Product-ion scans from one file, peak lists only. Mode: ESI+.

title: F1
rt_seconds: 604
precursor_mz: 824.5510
824.5497   100

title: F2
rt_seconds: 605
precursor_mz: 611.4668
611.4670   100

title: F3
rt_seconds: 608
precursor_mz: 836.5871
836.5881   100

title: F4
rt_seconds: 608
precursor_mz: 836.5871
638.9655   56
553.6024   55
522.5091   60
399.0629   54
371.4590   60
315.9329   55
198.9438   54
147.1173   70
139.9509   53
118.1227   53
109.1016   60
96.9411   100
93.0699   65
81.0704   86
68.9619   52

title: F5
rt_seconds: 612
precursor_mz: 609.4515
609.4507   100

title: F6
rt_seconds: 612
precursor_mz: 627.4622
627.4614   100

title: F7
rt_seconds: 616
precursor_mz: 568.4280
568.4281   100
567.4206   24

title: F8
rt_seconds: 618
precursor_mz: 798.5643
798.5647   100

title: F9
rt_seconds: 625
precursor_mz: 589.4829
589.4834   100

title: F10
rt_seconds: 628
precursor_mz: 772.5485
772.5477   100

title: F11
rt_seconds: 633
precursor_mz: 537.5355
537.5338   100

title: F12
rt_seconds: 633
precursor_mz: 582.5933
582.5916   100

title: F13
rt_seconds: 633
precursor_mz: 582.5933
537.5322   27
448.2354   16
287.9312   15
282.2782   100
281.2937   42
251.1841   16
104.0403   14
96.9443   27
65.9269   13

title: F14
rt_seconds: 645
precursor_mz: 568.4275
568.4280   100
567.4207   19

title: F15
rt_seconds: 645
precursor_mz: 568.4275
555.2659   49
334.2323   40
275.6942   51
173.1326   47
171.8569   43
157.1000   50
119.0857   54
103.0148   47
96.9437   100

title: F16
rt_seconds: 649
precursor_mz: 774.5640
774.5655   100
772.5504   9

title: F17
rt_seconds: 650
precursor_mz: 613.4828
613.4826   100

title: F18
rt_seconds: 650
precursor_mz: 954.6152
954.6146   100

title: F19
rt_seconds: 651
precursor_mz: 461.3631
461.3620   100

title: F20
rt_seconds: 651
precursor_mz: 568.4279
568.4265   100
567.4191   22

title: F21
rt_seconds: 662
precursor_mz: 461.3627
461.3627   100

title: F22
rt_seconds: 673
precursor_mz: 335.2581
335.2585   100

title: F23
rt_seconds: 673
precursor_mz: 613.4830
613.4837   100

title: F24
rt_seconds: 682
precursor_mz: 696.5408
696.5417   100

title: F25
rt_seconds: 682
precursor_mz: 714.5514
714.5521   100

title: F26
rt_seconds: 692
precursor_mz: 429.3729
429.3725   100

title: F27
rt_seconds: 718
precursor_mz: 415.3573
415.3566   100

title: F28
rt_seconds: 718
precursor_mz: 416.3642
416.3638   100
271.9958   3
191.1065   23
186.2223   3
177.0906   6
152.0807   9
151.0752   85
150.0672   25
122.0725   7
111.0434   3
96.9443   5
71.9687   4

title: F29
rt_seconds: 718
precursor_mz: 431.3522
431.3515   100
